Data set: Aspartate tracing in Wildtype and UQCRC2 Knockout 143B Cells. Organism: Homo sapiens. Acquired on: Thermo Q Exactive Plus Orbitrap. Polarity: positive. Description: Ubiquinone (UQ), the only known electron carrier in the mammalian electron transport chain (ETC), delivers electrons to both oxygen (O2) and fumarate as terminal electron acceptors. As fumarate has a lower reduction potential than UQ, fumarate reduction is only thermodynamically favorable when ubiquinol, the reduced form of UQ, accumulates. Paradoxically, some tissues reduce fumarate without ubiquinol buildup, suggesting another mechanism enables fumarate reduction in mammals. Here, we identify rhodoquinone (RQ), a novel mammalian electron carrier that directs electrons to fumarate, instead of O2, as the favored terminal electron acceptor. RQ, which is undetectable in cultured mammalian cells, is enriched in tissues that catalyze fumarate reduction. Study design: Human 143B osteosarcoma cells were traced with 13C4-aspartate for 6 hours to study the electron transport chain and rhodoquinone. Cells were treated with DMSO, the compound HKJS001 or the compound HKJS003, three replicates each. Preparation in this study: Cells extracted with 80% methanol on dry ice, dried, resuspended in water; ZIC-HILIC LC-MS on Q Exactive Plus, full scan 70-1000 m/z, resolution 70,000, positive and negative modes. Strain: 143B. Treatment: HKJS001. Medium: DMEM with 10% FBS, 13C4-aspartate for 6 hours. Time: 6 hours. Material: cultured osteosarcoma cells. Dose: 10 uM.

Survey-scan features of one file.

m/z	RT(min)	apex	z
181.059	6.64	4.2e4	-
226.107	6.64	3.4e4	-
156.102	6.67	2.3e5	-
127.050	6.67	7.5e4	-
164.128	6.67	4.2e4	-
295.226	6.67	3.8e4	-
216.123	6.69	3.5e4	-
127.073	6.69	3.2e4	-
98.072	6.69	3.0e4	-
116.066	6.74	1.8e5	-
116.065	6.74	9.4e4	-
306.080	6.74	4.9e4	-
91.095	6.74	4.9e4	-
204.138	6.74	4.5e4	-
286.958	6.74	4.0e4	-
84.012	6.74	3.2e4	-
226.216	6.74	3.1e4	-
255.195	6.74	3.1e4	-
189.123	6.76	2.6e5	-
116.067	6.76	2.4e5	-
152.057	6.76	1.0e5	-
124.041	6.76	7.8e4	-
284.098	6.76	5.0e4	-
212.033	6.76	4.7e4	-
116.112	6.76	4.1e4	-
217.107	6.76	4.0e4	-
90.018	6.76	4.0e4	-
352.305	6.76	4.0e4	-
322.054	6.76	3.3e4	-
117.068	6.79	1.4e5	-
220.093	6.79	9.4e4	-
160.034	6.79	6.7e4	-
163.053	6.79	6.4e4	-
343.233	6.79	6.3e4	-
161.132	6.79	4.3e4	-
126.103	6.79	4.0e4	-
213.148	6.79	2.8e4	-
251.070	6.81	6.3e4	-
177.112	6.81	5.9e4	-
212.078	6.81	4.7e4	-
267.143	6.81	4.0e4	-
429.278	6.81	3.5e4	-
160.097	6.84	7.8e4	-
612.181	6.84	3.4e4	-
118.123	6.86	1.2e5	-
208.133	6.86	6.4e4	-
98.060	6.86	5.8e4	-
175.096	6.86	5.5e4	-
182.071	6.86	5.4e4	-
174.149	6.86	4.5e4	-
223.096	6.86	4.5e4	-
117.077	6.86	4.4e4	-
126.128	6.86	3.5e4	-
327.158	6.88	1.6e5	-
121.087	6.88	9.0e4	-
116.078	6.88	6.5e4	-
288.202	6.88	5.7e4	-
116.079	6.88	5.2e4	-
108.081	6.88	5.1e4	-
274.216	6.88	5.0e4	-
231.133	6.88	3.8e4	-
242.018	6.91	7.0e4	-
270.214	6.91	5.9e4	-
260.193	6.91	5.6e4	-
213.112	6.91	4.5e4	-
124.052	6.91	4.0e4	-
225.138	6.91	3.9e4	-
206.154	6.91	3.8e4	-
164.128	6.91	3.6e4	-
206.102	6.91	3.5e4	-
199.096	6.91	3.5e4	-
214.085	6.91	3.0e4	-
204.063	6.93	6.0e4	-
143.081	6.93	5.1e4	-
229.154	6.93	5.1e4	-
222.148	6.93	4.9e4	-
182.092	6.93	3.8e4	-
176.143	6.93	3.7e4	-
109.065	6.96	7.6e4	-
437.132	6.96	7.2e4	-
596.212	6.96	4.9e4	-
209.068	6.96	4.9e4	-
121.101	6.96	4.3e4	-
181.059	6.96	3.9e4	-
447.160	6.96	3.7e4	-
99.056	6.96	3.6e4	-
618.193	6.96	3.0e4	-
304.175	6.96	2.8e4	-
243.185	6.98	2.5e5	-
245.077	6.98	1.6e5	-
103.054	6.98	1.2e5	-
415.137	6.98	6.7e4	-
426.150	6.98	5.6e4	-
121.028	6.98	4.9e4	-
89.073	6.98	3.7e4	-
285.069	6.98	3.3e4	-
137.060	7.00	1.2e5	-
286.103	7.00	1.2e5	-
566.197	7.00	9.2e4	-
407.105	7.00	7.4e4	-
260.058	7.00	5.7e4	-
173.156	7.00	4.7e4	-
284.961	7.00	4.3e4	-
142.948	7.00	3.9e4	-
164.070	7.00	3.8e4	-
127.074	7.00	3.3e4	-
87.100	7.00	2.8e4	-
182.074	7.03	9.8e4	-
441.056	7.03	7.5e4	-
419.074	7.03	7.3e4	-
229.235	7.03	5.4e4	-
134.060	7.03	5.0e4	-
158.190	7.03	4.4e4	-
218.011	7.03	4.4e4	-
588.179	7.03	3.9e4	-
177.091	7.03	3.3e4	-
252.048	7.05	1.6e5	-
251.054	7.05	1.3e5	-
760.218	7.05	3.5e4	-
75.094	7.08	5.4e4	-
82.066	7.08	5.1e4	-
279.027	7.08	5.0e4	-
215.128	7.08	4.0e4	-
227.127	7.08	3.8e4	-
458.383	7.08	3.4e4	-
333.168	7.10	1.1e5	-
324.216	7.10	7.7e4	-
215.158	7.10	7.4e4	-
371.112	7.10	4.6e4	-
206.139	7.10	3.7e4	-
147.055	7.10	3.5e4	-
140.070	7.10	2.6e4	-
274.187	7.13	7.8e4	-
244.043	7.13	6.5e4	-
248.027	7.13	4.4e4	-
155.070	7.13	3.4e4	-
214.180	7.13	3.4e4	-
90.055	7.13	3.2e4	-
171.070	7.15	6.7e4	-
151.086	7.15	4.2e4	-
200.128	7.15	3.8e4	-
103.039	7.15	3.6e4	-
132.081	7.15	3.2e4	-
115.123	7.17	1.1e5	-
162.119	7.17	1.1e5	-
162.107	7.17	1.1e5	-
212.081	7.17	6.6e4	-
162.103	7.17	5.4e4	-
158.081	7.17	4.9e4	-
163.123	7.17	4.9e4	-
204.138	7.17	4.0e4	-
251.185	7.17	3.7e4	-
173.081	7.17	3.5e4	-
220.118	7.17	3.0e4	-
204.123	7.17	3.0e4	-
283.190	7.17	2.6e4	-
385.127	7.20	1.3e5	-
171.157	7.20	6.6e4	-
162.091	7.20	4.4e4	-
184.133	7.20	3.9e4	-
213.184	7.20	3.2e4	-
264.195	7.20	3.0e4	-
160.116	7.20	2.6e4	-
417.376	7.22	1.8e5	-
256.175	7.22	5.2e4	-
420.331	7.22	5.0e4	-
206.190	7.22	4.7e4	-
111.081	7.22	3.7e4	-
136.085	7.22	3.1e4	-
207.138	7.22	3.0e4	-
210.112	7.22	3.0e4	-
231.133	7.22	2.9e4	-
212.033	7.25	6.5e4	-
188.107	7.25	3.8e4	-
212.164	7.25	3.1e4	-
612.181	7.25	2.8e4	-
174.149	7.27	3.0e4	-
402.144	7.30	1.5e5	-
197.089	7.30	7.1e4	-
112.076	7.30	6.6e4	-
236.150	7.30	5.7e4	-
192.102	7.30	3.6e4	-
223.096	7.30	3.3e4	-
176.092	7.32	6.5e4	-
248.124	7.32	6.1e4	-
405.199	7.32	4.3e4	-
166.975	7.32	3.8e4	-
210.196	7.32	3.3e4	-
129.070	7.32	3.1e4	-
210.017	7.32	2.9e4	-
244.129	7.34	1.5e5	-
164.107	7.34	6.2e4	-
177.127	7.34	4.1e4	-
90.018	7.34	3.8e4	-
282.279	7.37	4.3e4	-
364.226	7.37	3.3e4	-
188.035	7.39	1.6e5	-
149.026	7.39	1.4e5	-
235.092	7.39	3.9e4	-
171.101	7.39	3.4e4	-
197.117	7.39	2.7e4	-
229.170	7.42	1.6e5	-
133.076	7.42	1.5e5	-
129.139	7.42	1.2e5	-
247.128	7.42	9.0e4	-
143.118	7.42	7.9e4	-
213.138	7.42	6.4e4	-
200.143	7.42	5.4e4	-
127.123	7.42	5.1e4	-
220.133	7.42	4.9e4	-
183.095	7.42	4.9e4	-
198.128	7.42	4.5e4	-
335.279	7.42	4.1e4	-
227.154	7.42	4.0e4	-
206.154	7.42	3.8e4	-
153.138	7.42	3.8e4	-
217.107	7.42	3.8e4	-
177.091	7.42	3.3e4	-
202.122	7.42	3.3e4	-
274.216	7.42	3.2e4	-
280.096	7.44	4.2e4	-
158.190	7.44	3.9e4	-
255.231	7.44	3.7e4	-
125.096	7.44	3.7e4	-
220.169	7.44	2.8e4	-
99.092	7.44	2.8e4	-
214.180	7.44	2.6e4	-
198.149	7.47	2.7e4	-
139.988	7.49	1.2e5	-
203.052	7.49	7.9e4	-
279.118	7.49	6.5e4	-
147.022	7.49	3.6e4	-
201.123	7.49	3.4e4	-
124.041	7.51	1.1e5	-
384.149	7.51	6.3e4	-
105.954	7.51	4.6e4	-
222.097	7.51	4.3e4	-
177.001	7.51	4.0e4	-
177.051	7.51	3.0e4	-
227.102	7.51	2.7e4	-
269.039	7.54	1.3e5	-
344.091	7.54	8.1e4	-
88.079	7.54	7.0e4	-
138.055	7.54	6.3e4	-
150.091	7.54	6.3e4	-
165.051	7.54	4.9e4	-
213.112	7.54	4.2e4	-
544.456	7.54	3.5e4	-
406.131	7.56	2.3e5	-
203.102	7.56	1.4e5	-
168.077	7.56	7.8e4	-
97.040	7.56	4.7e4	-
173.021	7.56	4.2e4	-
198.983	7.56	3.7e4	-
281.247	7.56	2.8e4	-
204.086	7.59	8.4e4	-
422.105	7.59	5.8e4	-
291.021	7.59	4.5e4	-
186.076	7.59	3.8e4	-
212.164	7.59	3.1e4	-
126.066	7.59	3.0e4	-
243.185	7.61	1.6e5	-
87.092	7.61	8.8e4	-
289.048	7.61	6.3e4	-
393.297	7.61	4.8e4	-
617.219	7.61	4.1e4	-
256.175	7.61	3.6e4	-
488.177	7.61	3.3e4	-
277.089	7.64	2.1e5	-
157.988	7.64	1.2e5	-
275.090	7.64	1.2e5	-
117.960	7.64	1.0e5	-
116.962	7.64	6.1e4	-
274.056	7.64	5.5e4	-
293.063	7.64	5.0e4	-
141.102	7.64	3.8e4	-
339.264	7.64	3.6e4	-
199.170	7.64	3.1e4	-
128.954	7.66	1.4e5	-
141.051	7.66	4.5e4	-
429.207	7.66	3.7e4	-
161.132	7.66	3.7e4	-
194.102	7.66	3.6e4	-
322.106	7.66	3.5e4	-
158.986	7.68	1.2e5	-
230.106	7.68	4.5e4	-
134.060	7.68	3.8e4	-
213.185	7.68	3.6e4	-
274.187	7.68	3.5e4	-
163.123	7.68	3.2e4	-
122.071	7.68	3.1e4	-
458.383	7.68	2.9e4	-
160.116	7.68	2.8e4	-
146.154	7.68	2.7e4	-
220.925	7.68	2.3e4	-
115.964	7.71	2.4e5	-
196.073	7.71	9.8e4	-
260.171	7.71	9.6e4	-
246.082	7.71	7.8e4	-
144.927	7.71	6.0e4	-
122.006	7.71	5.4e4	-
126.055	7.71	5.3e4	-
181.031	7.71	5.0e4	-
300.165	7.71	4.9e4	-
185.128	7.71	4.3e4	-
98.060	7.71	2.5e4	-
124.041	7.73	1.2e5	-
133.101	7.73	1.1e5	-
164.067	7.73	1.0e5	-
74.099	7.73	6.2e4	-
168.123	7.73	5.7e4	-
202.107	7.73	5.3e4	-
84.012	7.73	4.4e4	-
267.143	7.73	3.7e4	-
402.321	7.73	3.0e4	-
206.139	7.73	2.8e4	-
125.038	7.76	1.5e5	-
282.118	7.76	6.9e4	-
159.157	7.76	6.2e4	-
203.006	7.76	5.8e4	-
161.111	7.76	5.3e4	-
401.214	7.76	4.3e4	-
177.127	7.76	3.7e4	-
216.123	7.76	3.3e4	-
198.112	7.76	2.8e4	-
174.957	7.78	8.3e4	-
143.004	7.78	5.2e4	-
304.175	7.78	3.6e4	-
275.134	7.81	2.4e5	-
247.140	7.81	1.3e5	-
141.006	7.81	1.2e5	-
134.081	7.81	7.2e4	-
124.043	7.81	6.0e4	-
187.108	7.81	5.7e4	-
391.283	7.81	3.3e4	-
214.180	7.81	2.9e4	-
146.081	7.83	1.7e5	-
157.097	7.83	1.6e5	-
230.113	7.83	5.6e4	-
191.102	7.83	5.5e4	-
212.084	7.85	2.3e5	-
212.086	7.85	1.9e5	-
114.055	7.85	1.3e5	-
161.092	7.85	9.9e4	-
120.089	7.85	6.3e4	-
242.175	7.85	4.5e4	-
201.112	7.85	3.1e4	-
423.182	7.88	9.6e4	-
375.198	7.88	8.9e4	-
212.078	7.88	5.2e4	-
173.081	7.88	4.1e4	-
274.092	7.90	1.6e5	-
263.073	7.90	9.1e4	-
88.112	7.90	8.5e4	-
140.107	7.90	6.1e4	-
89.073	7.90	6.0e4	-
86.006	7.90	5.9e4	-
221.018	7.93	1.5e5	-
284.170	7.93	9.8e4	-
98.060	7.93	6.9e4	-
398.146	7.95	2.1e5	-
185.111	7.95	1.6e5	-
414.064	7.95	1.4e5	-
666.130	7.95	1.3e5	-
344.073	7.97	1.7e5	-
433.087	7.97	1.5e5	-
113.071	7.97	9.9e4	-
124.112	7.97	7.0e4	-
385.153	8.00	2.6e5	-
211.962	8.00	1.8e5	-
241.180	8.00	1.4e5	-
523.198	8.02	2.0e5	-
261.604	8.02	1.8e5	-
540.177	8.02	1.4e5	-
374.638	8.02	1.3e5	-
285.109	8.02	1.1e5	-
105.104	8.02	9.0e4	-
214.067	8.02	8.6e4	-
497.059	8.05	2.2e5	-
338.050	8.05	1.6e5	-
215.094	8.05	1.2e5	-
71.073	8.05	1.2e5	-
71.072	8.05	1.0e5	-
499.056	8.07	2.4e5	-
91.029	8.07	1.8e5	-
573.158	8.07	1.5e5	-
446.053	8.07	1.5e5	-
280.079	8.07	1.3e5	-
717.059	8.07	1.2e5	-
206.991	8.07	1.0e5	-
389.179	8.09	2.4e5	-
711.068	8.09	2.0e5	-
212.105	8.09	1.8e5	-
166.062	8.09	1.7e5	-
340.047	8.09	1.3e5	-
173.040	8.09	1.2e5	-
142.047	8.09	1.1e5	-
709.070	8.09	8.8e4	-
161.096	8.09	8.5e4	-
501.054	8.12	2.5e5	-
